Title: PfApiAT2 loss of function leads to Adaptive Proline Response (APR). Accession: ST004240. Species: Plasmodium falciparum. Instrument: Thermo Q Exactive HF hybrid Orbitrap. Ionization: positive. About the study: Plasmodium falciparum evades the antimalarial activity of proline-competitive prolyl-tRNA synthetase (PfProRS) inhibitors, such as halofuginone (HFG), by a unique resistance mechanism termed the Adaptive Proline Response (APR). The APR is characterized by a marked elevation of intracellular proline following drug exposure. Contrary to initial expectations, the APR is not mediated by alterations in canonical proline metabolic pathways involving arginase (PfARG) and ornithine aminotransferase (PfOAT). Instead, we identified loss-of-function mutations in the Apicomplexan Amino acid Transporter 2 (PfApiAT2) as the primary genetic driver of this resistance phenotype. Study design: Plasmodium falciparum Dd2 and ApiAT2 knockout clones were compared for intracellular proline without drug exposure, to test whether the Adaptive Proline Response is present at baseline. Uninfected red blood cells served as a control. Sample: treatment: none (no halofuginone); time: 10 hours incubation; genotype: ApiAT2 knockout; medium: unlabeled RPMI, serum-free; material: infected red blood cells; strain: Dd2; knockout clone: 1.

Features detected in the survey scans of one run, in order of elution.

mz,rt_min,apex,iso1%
434.130,8.11,1.0e6,18
118.065,8.11,9.2e5,-
450.104,8.11,6.6e5,-
575.098,8.11,5.5e5,-
232.129,8.11,5.0e5,-
591.072,8.11,2.7e5,-
192.998,8.11,5.1e5,-
205.998,8.12,7.0e5,-
214.079,8.12,3.3e5,-
190.024,8.12,3.5e6,6
168.042,8.12,2.1e6,6
325.110,8.12,1.1e6,-
171.016,8.12,9.8e5,-
131.083,8.12,9.1e5,-
303.128,8.12,9.0e5,-
343.160,8.12,7.6e5,-
432.208,8.12,5.5e5,-
341.085,8.12,5.4e5,-
70.065,8.12,5.3e5,-
281.147,8.12,5.3e5,-
158.922,8.12,3.9e5,-
476.172,8.12,2.9e5,-
177.024,8.13,6.7e5,-
426.122,8.13,5.3e5,-
178.008,8.13,4.4e5,-
454.189,8.13,4.0e5,-
440.137,8.13,3.2e5,-
214.100,8.13,2.8e5,-
72.081,8.13,2.8e5,-
216.096,8.13,2.8e5,-
275.061,8.14,1.4e6,-
88.039,8.14,9.1e5,-
291.035,8.14,8.6e5,13
254.082,8.14,4.6e5,-
381.116,8.14,3.3e5,-
133.061,8.15,1.7e6,-
232.154,8.15,6.6e5,-
269.053,8.15,1.7e6,10
246.144,8.15,6.7e5,18
268.126,8.15,4.8e5,-
302.134,8.15,1.4e6,15
284.100,8.15,9.3e5,13
177.087,8.16,4.9e5,-
160.034,8.16,3.9e5,-
90.977,8.16,2.7e5,-
483.211,8.17,1.2e6,26
284.072,8.17,9.3e5,-
505.193,8.17,2.7e5,-
144.982,8.17,7.6e5,-
285.067,8.17,6.1e5,-
230.113,8.17,5.7e5,-
101.071,8.17,3.9e5,-
297.155,8.17,3.5e5,-
200.128,8.17,3.4e5,-
354.105,8.17,3.1e5,-
335.111,8.17,2.8e5,-
84.044,8.18,6.3e5,-
246.110,8.18,5.4e5,-
197.173,8.18,2.9e5,-
252.095,8.18,2.9e5,-
338.132,8.18,3.1e5,-
316.150,8.19,1.9e6,17
305.050,8.19,9.2e5,-
75.100,8.19,5.3e5,-
214.078,8.19,3.4e5,-
186.213,8.19,3.2e5,-
289.077,8.19,1.4e6,-
268.069,8.19,9.4e5,-
227.064,8.19,7.2e5,-
243.037,8.19,3.4e5,-
205.082,8.19,3.1e6,8
134.045,8.19,2.9e6,-
151.048,8.19,9.6e5,-
152.032,8.19,8.2e5,-
354.169,8.19,5.5e5,-
187.071,8.20,5.7e5,-
167.022,8.20,4.6e5,-
191.040,8.20,1.0e6,-
207.014,8.20,5.8e5,-
138.052,8.21,2.8e6,-
222.988,8.21,2.7e5,-
332.075,8.23,4.8e5,-
214.079,8.24,3.0e5,-
271.089,8.24,4.5e5,-
156.024,8.24,3.0e5,-
117.068,8.25,2.9e6,7
154.026,8.25,2.3e6,-
434.124,8.25,1.8e6,17
313.053,8.25,1.8e6,17
191.982,8.25,1.2e6,-
412.143,8.25,9.8e5,-
275.097,8.25,6.1e5,-
164.930,8.25,5.7e5,-
571.169,8.25,4.5e5,-
285.334,8.25,3.9e5,-
329.027,8.25,3.5e5,-
71.062,8.25,3.3e5,-
142.948,8.25,1.5e6,-
279.993,8.25,4.9e5,-
158.922,8.25,4.2e5,-
